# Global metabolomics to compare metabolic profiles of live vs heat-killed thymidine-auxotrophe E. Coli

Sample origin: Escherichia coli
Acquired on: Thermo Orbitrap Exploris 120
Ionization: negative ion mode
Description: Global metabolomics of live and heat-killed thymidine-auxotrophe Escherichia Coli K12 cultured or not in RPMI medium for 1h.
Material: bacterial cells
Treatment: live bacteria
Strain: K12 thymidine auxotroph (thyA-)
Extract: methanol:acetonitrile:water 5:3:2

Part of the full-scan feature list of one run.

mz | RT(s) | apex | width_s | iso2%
751.586 | 147 | 2.4e5 | 1 | -
707.587 | 147 | 2.0e5 | 5 | -
299.202 | 147 | 1.8e5 | 1 | -
132.954 | 147 | 1.3e5 | 2 | -
755.655 | 147 | 1.3e5 | 2 | -
91.317 | 147 | 3.4e5 | 2 | -
509.342 | 148 | 3.6e5 | 9 | -
443.226 | 148 | 3.5e5 | 4 | -
339.231 | 148 | 3.2e5 | 28 | -
171.832 | 148 | 2.3e5 | 12 | -
751.641 | 148 | 2.0e5 | 9 | -
761.470 | 148 | 1.8e5 | 4 | -
309.174 | 148 | 1.7e5 | 2 | -
178.067 | 148 | 1.4e5 | 6 | -
149.994 | 148 | 1.4e5 | 6 | -
115.004 | 148 | 1.1e5 | 2 | -
367.245 | 148 | 7.1e5 | 32 | -
248.080 | 148 | 5.6e5 | 21 | -
625.212 | 148 | 1.8e5 | 9 | -
467.276 | 148 | 1.4e5 | 9 | -
389.331 | 148 | 2.1e5 | 3 | -
340.203 | 148 | 1.8e5 | 6 | -
566.247 | 148 | 1.7e5 | 7 | -
365.211 | 148 | 1.4e5 | 2 | -
77.955 | 148 | 1.2e5 | 3 | -
704.594 | 148 | 1.1e5 | 2 | -
642.575 | 148 | 1.1e5 | 4 | -
162.866 | 148 | 9.9e4 | 2 | -
483.328 | 148 | 3.4e5 | 8 | -
629.368 | 148 | 2.1e5 | 4 | -
591.343 | 148 | 1.9e5 | 8 | -
112.015 | 148 | 1.8e5 | 2 | -
136.026 | 148 | 1.6e5 | 3 | -
803.436 | 148 | 1.4e5 | 5 | -
734.505 | 148 | 1.4e5 | 5 | -
187.098 | 148 | 1.3e5 | 2 | -
773.534 | 148 | 1.2e5 | 2 | -
457.275 | 148 | 1.2e5 | 4 | -
137.941 | 149 | 2.3e5 | 6 | -
592.336 | 149 | 1.1e5 | 2 | -
83.025 | 149 | 7.3e5 | 3 | -
135.042 | 149 | 1.8e5 | 1 | -
311.981 | 149 | 1.6e5 | 7 | -
112.999 | 149 | 2.2e5 | 5 | -
575.248 | 149 | 1.9e5 | 6 | -
439.301 | 149 | 1.5e5 | 5 | -
503.227 | 149 | 1.4e5 | 4 | -
277.184 | 149 | 4.6e5 | 12 | -
155.866 | 149 | 4.5e5 | 20 | -
504.211 | 149 | 4.5e5 | 17 | -
91.317 | 149 | 4.0e5 | 3 | -
748.521 | 149 | 3.3e5 | 8 | -
732.438 | 149 | 2.9e5 | 5 | -
285.244 | 149 | 2.7e5 | 2 | -
593.259 | 149 | 2.4e5 | 12 | -
602.357 | 149 | 2.2e5 | 14 | -
353.032 | 149 | 2.1e5 | 9 | -
236.096 | 149 | 2.0e5 | 16 | -
321.220 | 149 | 1.8e5 | 2 | -
554.348 | 149 | 1.7e5 | 5 | -
525.357 | 149 | 1.6e5 | 8 | -
78.386 | 149 | 1.4e5 | 2 | -
763.513 | 150 | 6.0e5 | 2 | -
706.584 | 150 | 3.9e5 | 4 | -
499.250 | 150 | 3.3e5 | 9 | -
756.554 | 150 | 3.2e5 | 6 | -
660.381 | 150 | 1.7e5 | 9 | -
389.283 | 150 | 1.2e5 | 1 | -
509.261 | 150 | 1.1e5 | 4 | -
213.186 | 150 | 4.4e5 | 2 | -
543.482 | 150 | 1.8e5 | 3 | -
351.231 | 150 | 1.4e5 | 6 | -
286.969 | 150 | 1.4e5 | 3 | -
510.341 | 150 | 1.2e5 | 3 | -
499.090 | 150 | 1.9e5 | 3 | -
518.281 | 150 | 1.8e5 | 9 | -
419.133 | 150 | 1.8e5 | 11 | -
473.271 | 150 | 1.2e5 | 5 | -
447.245 | 151 | 5.3e5 | 23 | -
444.262 | 151 | 5.1e5 | 19 | -
389.293 | 151 | 4.6e5 | 8 | -
497.093 | 151 | 4.2e5 | 2 | -
65.260 | 151 | 3.7e5 | 33 | -
125.900 | 151 | 2.7e5 | 4 | -
603.352 | 151 | 2.6e5 | 6 | -
127.341 | 151 | 1.8e5 | 4 | -
759.509 | 151 | 1.6e5 | 6 | -
65.482 | 151 | 1.4e5 | 17 | -
739.633 | 151 | 1.3e5 | 3 | -
91.567 | 151 | 1.1e5 | 3 | -
389.296 | 151 | 3.9e5 | 5 | -
443.226 | 151 | 3.1e5 | 2 | -
763.420 | 151 | 2.6e5 | 1 | -
523.341 | 151 | 2.3e5 | 11 | -
650.305 | 151 | 1.5e5 | 7 | -
160.911 | 151 | 1.4e5 | 8 | -
389.274 | 151 | 1.3e5 | 3 | -
717.471 | 151 | 6.6e5 | 2 | -
132.954 | 151 | 1.8e5 | 7 | -
437.305 | 151 | 1.7e5 | 11 | -
455.268 | 151 | 1.7e5 | 3 | -
735.618 | 151 | 1.5e5 | 7 | -
734.436 | 151 | 1.3e5 | 1 | -
370.270 | 151 | 9.3e4 | 5 | -
91.317 | 151 | 3.8e5 | 4 | -
365.289 | 151 | 2.7e5 | 4 | -
575.175 | 151 | 2.3e5 | 2 | -
97.328 | 151 | 2.2e5 | 2 | -
743.487 | 151 | 2.0e5 | 2 | -
573.324 | 151 | 1.9e5 | 2 | -
509.330 | 151 | 1.7e5 | 3 | -
80.002 | 151 | 1.7e5 | 11 | -
248.582 | 151 | 1.4e5 | 2 | -
261.985 | 151 | 1.4e5 | 5 | -
538.378 | 151 | 1.4e5 | 2 | -
227.202 | 151 | 1.3e5 | 3 | -
75.617 | 151 | 1.3e5 | 8 | -
94.981 | 151 | 1.2e5 | 5 | -
156.945 | 151 | 9.7e4 | 4 | -
551.131 | 152 | 6.9e5 | 2 | 45
703.591 | 152 | 2.2e5 | 2 | -
339.291 | 152 | 1.4e5 | 2 | -
422.150 | 152 | 1.2e5 | 2 | -
369.269 | 152 | 7.1e5 | 2 | -
758.527 | 152 | 2.0e5 | 15 | -
430.310 | 152 | 1.7e5 | 2 | -
121.030 | 152 | 1.7e5 | 22 | -
791.403 | 152 | 1.4e5 | 2 | -
554.349 | 152 | 1.2e5 | 2 | -
439.247 | 152 | 1.2e5 | 4 | -
757.557 | 152 | 1.2e5 | 4 | -
275.071 | 152 | 8.5e4 | 1 | -
72.993 | 152 | 1.5e5 | 6 | -
149.995 | 152 | 1.4e5 | 4 | -
394.333 | 152 | 1.4e5 | 1 | -
539.326 | 152 | 1.4e5 | 4 | -
577.246 | 152 | 1.3e5 | 5 | -
146.035 | 152 | 1.3e5 | 2 | -
481.115 | 152 | 1.1e5 | 3 | -
752.589 | 152 | 1.0e5 | 1 | -
618.485 | 152 | 9.0e4 | 3 | -
132.868 | 152 | 4.8e5 | 25 | -
135.042 | 152 | 2.3e5 | 5 | -
392.284 | 152 | 1.0e5 | 2 | -
756.529 | 153 | 4.5e5 | 11 | -
586.362 | 153 | 3.0e5 | 12 | -
99.926 | 153 | 1.8e5 | 7 | -
510.342 | 153 | 1.4e5 | 3 | -
482.334 | 153 | 2.5e5 | 22 | -
551.363 | 153 | 1.9e5 | 5 | -
668.316 | 153 | 1.2e5 | 2 | -
393.277 | 153 | 7.5e4 | 2 | -
110.976 | 153 | 1.8e5 | 19 | -
433.167 | 153 | 1.3e5 | 2 | -
288.072 | 153 | 1.0e5 | 2 | -
503.227 | 153 | 9.4e4 | 2 | -
94.925 | 154 | 4.7e5 | 8 | -
489.265 | 154 | 1.6e5 | 6 | -
457.275 | 154 | 1.5e5 | 2 | -
91.816 | 154 | 1.4e5 | 3 | -
521.387 | 154 | 1.1e5 | 2 | -
173.046 | 154 | 9.2e4 | 2 | -
377.086 | 154 | 2.5e5 | 12 | -
327.180 | 154 | 1.2e5 | 3 | -
725.283 | 154 | 1.1e5 | 2 | -
239.202 | 154 | 1.1e5 | 1 | -
127.897 | 154 | 9.3e4 | 2 | -
377.300 | 154 | 4.2e5 | 7 | -
458.261 | 154 | 2.8e5 | 8 | -
761.470 | 154 | 1.9e5 | 3 | -
492.346 | 154 | 1.3e5 | 2 | -
536.406 | 154 | 1.2e5 | 2 | -
704.595 | 154 | 9.3e4 | 2 | -
691.398 | 154 | 5.1e5 | 2 | -
525.357 | 154 | 1.9e5 | 4 | -
661.358 | 154 | 1.1e5 | 4 | -
79.943 | 155 | 5.7e5 | 2 | -
411.288 | 155 | 1.7e5 | 7 | -
162.866 | 155 | 1.3e5 | 2 | -
755.655 | 155 | 9.1e4 | 1 | -
80.055 | 155 | 6.3e5 | 1 | -
77.053 | 155 | 5.6e5 | 2 | -
516.284 | 155 | 4.6e5 | 8 | -
91.317 | 155 | 4.4e5 | 4 | -
409.291 | 155 | 4.1e5 | 39 | -
77.164 | 155 | 1.7e5 | 1 | -
118.933 | 155 | 1.5e5 | 5 | -
91.567 | 155 | 1.1e5 | 3 | -
448.187 | 155 | 1.1e5 | 3 | -
791.404 | 155 | 1.0e5 | 2 | -
601.355 | 155 | 5.1e5 | 17 | -
681.545 | 155 | 4.3e5 | 2 | -
514.358 | 155 | 4.3e5 | 77 | -
179.872 | 155 | 2.9e5 | 2 | -
248.582 | 155 | 2.1e5 | 6 | -
779.442 | 155 | 1.8e5 | 2 | -
596.348 | 155 | 1.3e5 | 2 | -
261.985 | 155 | 9.6e4 | 2 | -
819.412 | 155 | 6.5e5 | 4 | -
591.333 | 155 | 3.0e5 | 11 | -
518.281 | 155 | 2.5e5 | 9 | -
180.124 | 155 | 2.4e5 | 2 | -
629.368 | 155 | 1.9e5 | 8 | -
513.303 | 155 | 1.8e5 | 6 | -
169.389 | 155 | 8.0e4 | 2 | -
66.010 | 156 | 2.9e5 | 4 | -
127.341 | 156 | 2.1e5 | 6 | -
68.996 | 156 | 1.1e5 | 4 | -
80.166 | 156 | 5.9e5 | 2 | -
720.458 | 156 | 3.1e5 | 2 | -
128.035 | 156 | 1.8e5 | 6 | -
147.019 | 156 | 1.8e5 | 8 | -
554.850 | 156 | 1.4e5 | 4 | -
180.124 | 156 | 2.1e5 | 1 | -
80.002 | 156 | 1.8e5 | 3 | -
486.274 | 157 | 6.1e5 | 41 | -
778.449 | 157 | 1.6e5 | 4 | -
82.946 | 157 | 5.3e5 | 2 | -
340.203 | 157 | 1.9e5 | 5 | -
97.328 | 157 | 1.7e5 | 3 | -
551.157 | 157 | 1.2e5 | 2 | -
389.292 | 157 | 3.8e5 | 14 | -
509.342 | 157 | 3.1e5 | 2 | -
845.427 | 157 | 1.6e5 | 3 | -
136.863 | 157 | 1.2e5 | 3 | -
536.406 | 157 | 9.1e4 | 2 | -
777.445 | 158 | 4.8e5 | 4 | -
378.294 | 158 | 2.2e5 | 4 | -
445.230 | 158 | 1.4e5 | 2 | -
160.869 | 158 | 1.2e5 | 2 | -
625.212 | 158 | 1.2e5 | 1 | -
396.296 | 158 | 8.7e4 | 2 | -
818.488 | 158 | 7.1e5 | 4 | -
509.337 | 158 | 4.6e5 | 77 | -
519.258 | 158 | 3.0e5 | 6 | -
429.214 | 158 | 2.1e5 | 2 | -
501.248 | 158 | 1.7e5 | 4 | -
526.378 | 158 | 1.5e5 | 4 | -
126.905 | 158 | 1.4e5 | 5 | -
138.890 | 158 | 1.3e5 | 2 | -
481.116 | 158 | 9.5e4 | 2 | -
391.289 | 158 | 2.2e5 | 3 | -
820.486 | 158 | 1.7e5 | 4 | -
539.390 | 158 | 1.6e5 | 7 | -
187.098 | 158 | 1.3e5 | 4 | -
779.443 | 158 | 1.3e5 | 2 | -
127.841 | 158 | 8.2e4 | 3 | -
587.355 | 158 | 2.9e5 | 31 | -
564.344 | 158 | 2.8e5 | 2 | -
522.222 | 158 | 2.2e5 | 2 | -
403.289 | 158 | 1.1e5 | 2 | -
127.341 | 159 | 1.9e5 | 2 | -
526.203 | 159 | 1.4e5 | 4 | -
710.598 | 159 | 1.2e5 | 10 | -
127.897 | 159 | 1.2e5 | 2 | -
298.156 | 159 | 1.1e5 | 4 | -
727.496 | 159 | 1.1e5 | 4 | -
408.269 | 159 | 9.7e4 | 3 | -
447.245 | 159 | 3.2e5 | 10 | -
535.403 | 159 | 2.8e5 | 2 | -
819.491 | 159 | 2.4e5 | 4 | -
631.434 | 159 | 1.6e5 | 2 | -
429.245 | 159 | 1.6e5 | 19 | -
702.488 | 159 | 1.4e5 | 2 | -
277.058 | 159 | 1.1e5 | 1 | -
315.254 | 159 | 8.0e4 | 2 | -
169.834 | 159 | 4.3e5 | 13 | -
743.543 | 159 | 3.2e5 | 1 | -
506.208 | 159 | 1.7e5 | 13 | -
91.816 | 159 | 1.5e5 | 5 | -
752.589 | 159 | 1.3e5 | 2 | -
323.189 | 159 | 1.2e5 | 2 | -
658.455 | 159 | 1.1e5 | 2 | -
467.232 | 159 | 2.1e5 | 6 | -
171.832 | 159 | 1.6e5 | 4 | -
757.558 | 159 | 1.5e5 | 11 | -
761.497 | 159 | 1.4e5 | 1 | -
473.271 | 159 | 1.3e5 | 6 | -
592.337 | 159 | 1.2e5 | 5 | -
266.151 | 159 | 1.2e5 | 9 | -
128.035 | 159 | 1.1e5 | 1 | -
689.496 | 159 | 1.1e5 | 4 | -
693.572 | 160 | 2.0e5 | 2 | -
660.381 | 160 | 1.9e5 | 7 | -
701.147 | 160 | 1.4e5 | 2 | -
91.567 | 160 | 8.8e4 | 4 | -
394.299 | 160 | 2.6e5 | 11 | -
418.344 | 160 | 1.4e5 | 4 | -
365.230 | 160 | 1.2e5 | 3 | -
657.451 | 160 | 2.6e5 | 3 | -
667.314 | 160 | 1.9e5 | 10 | -
72.993 | 160 | 1.4e5 | 17 | -
99.926 | 160 | 1.4e5 | 9 | -
166.994 | 160 | 1.0e5 | 5 | -
91.317 | 161 | 4.1e5 | 19 | -
369.241 | 161 | 2.5e5 | 4 | -
443.222 | 161 | 2.3e5 | 11 | -
127.341 | 161 | 1.6e5 | 3 | -
525.357 | 161 | 1.6e5 | 5 | -
389.287 | 161 | 1.5e5 | 8 | -
625.212 | 161 | 1.5e5 | 8 | -
439.284 | 161 | 1.2e5 | 3 | -
110.811 | 161 | 1.2e5 | 6 | -
460.258 | 161 | 1.1e5 | 4 | -
515.362 | 161 | 9.4e4 | 4 | -
158.871 | 161 | 4.2e5 | 25 | -
389.296 | 161 | 2.5e5 | 5 | -
575.248 | 161 | 2.1e5 | 11 | -
335.236 | 161 | 2.1e5 | 2 | -
97.328 | 161 | 1.5e5 | 3 | -
403.325 | 161 | 1.4e5 | 9 | -
248.582 | 161 | 1.4e5 | 2 | -
755.655 | 161 | 1.3e5 | 2 | -
583.513 | 161 | 4.2e5 | 3 | -
78.057 | 161 | 3.5e5 | 12 | -
705.517 | 161 | 2.0e5 | 11 | -
365.289 | 161 | 2.0e5 | 9 | -
351.231 | 161 | 1.8e5 | 8 | -
547.235 | 161 | 1.6e5 | 3 | -
509.330 | 161 | 1.6e5 | 5 | -
732.608 | 161 | 1.2e5 | 2 | -
671.297 | 161 | 1.1e5 | 2 | -
311.981 | 161 | 1.1e5 | 6 | -
577.264 | 161 | 9.7e4 | 2 | -
366.249 | 161 | 9.7e4 | 2 | -
509.342 | 161 | 2.4e5 | 5 | -
299.259 | 161 | 1.7e5 | 2 | -
731.487 | 161 | 1.6e5 | 3 | -
343.177 | 161 | 1.2e5 | 7 | -
141.017 | 161 | 1.2e5 | 6 | -
216.854 | 161 | 9.5e4 | 2 | -
179.910 | 161 | 9.3e4 | 2 | -
802.433 | 162 | 2.5e5 | 9 | -
593.259 | 162 | 1.7e5 | 2 | -
481.115 | 162 | 1.4e5 | 2 | -
597.368 | 162 | 1.2e5 | 2 | -
489.265 | 162 | 1.1e5 | 3 | -
91.567 | 162 | 9.1e4 | 16 | -
694.547 | 162 | 8.3e4 | 3 | -
691.565 | 162 | 1.6e5 | 12 | -
156.945 | 162 | 1.4e5 | 5 | -
281.129 | 162 | 1.2e5 | 4 | -
728.524 | 162 | 6.5e5 | 13 | -
554.850 | 162 | 1.3e5 | 7 | -
669.298 | 162 | 1.4e5 | 3 | -
110.899 | 162 | 1.2e5 | 3 | -
559.308 | 162 | 1.1e5 | 6 | -
285.083 | 162 | 1.1e5 | 4 | -
823.645 | 163 | 9.7e4 | 4 | -
690.508 | 163 | 4.9e5 | 19 | -
177.913 | 163 | 2.2e5 | 3 | -
91.816 | 163 | 1.5e5 | 1 | -
365.295 | 163 | 1.4e5 | 3 | -
128.035 | 163 | 1.4e5 | 4 | -
411.288 | 163 | 1.4e5 | 4 | -
400.255 | 163 | 1.2e5 | 2 | -
410.294 | 163 | 1.2e5 | 4 | -
583.398 | 163 | 9.9e4 | 2 | -
774.482 | 163 | 9.3e4 | 6 | -
75.009 | 163 | 9.0e4 | 1 | -
231.069 | 163 | 7.7e4 | 3 | -
377.086 | 164 | 3.2e5 | 18 | -
762.463 | 164 | 2.1e5 | 5 | -
78.168 | 164 | 1.7e5 | 11 | -
127.341 | 164 | 1.6e5 | 1 | -
118.933 | 164 | 1.5e5 | 3 | -
187.098 | 164 | 1.4e5 | 2 | -
509.394 | 164 | 1.3e5 | 4 | -
546.240 | 164 | 1.1e5 | 2 | -
365.228 | 164 | 9.7e4 | 4 | -
445.265 | 164 | 9.0e4 | 4 | -
351.069 | 164 | 8.2e4 | 2 | -
739.514 | 164 | 1.8e5 | 4 | -
708.591 | 164 | 1.8e5 | 11 | -
730.539 | 164 | 1.4e5 | 7 | -
171.832 | 164 | 1.1e5 | 4 | -
88.004 | 164 | 8.5e4 | 4 | -
554.348 | 164 | 2.2e5 | 3 | -
293.180 | 164 | 2.0e5 | 21 | -
547.422 | 164 | 1.7e5 | 6 | -
298.156 | 164 | 1.1e5 | 4 | -
761.470 | 164 | 2.3e5 | 10 | -
732.609 | 164 | 1.7e5 | 4 | -
510.342 | 164 | 1.1e5 | 2 | -
688.492 | 165 | 2.5e5 | 14 | -
686.477 | 165 | 1.8e5 | 8 | -
701.540 | 165 | 1.4e5 | 4 | -
744.548 | 165 | 1.2e5 | 3 | -
714.428 | 165 | 8.6e4 | 2 | -
666.319 | 165 | 2.4e5 | 7 | -
127.341 | 165 | 1.7e5 | 4 | -
134.866 | 165 | 1.6e5 | 12 | -
725.620 | 165 | 1.4e5 | 18 | -
366.284 | 165 | 1.4e5 | 6 | -
611.329 | 165 | 1.3e5 | 10 | -
519.240 | 165 | 1.7e5 | 12 | -
423.252 | 165 | 1.1e5 | 2 | -
218.941 | 165 | 7.3e4 | 2 | -
83.025 | 165 | 5.9e5 | 1 | -
167.837 | 165 | 5.2e5 | 20 | -
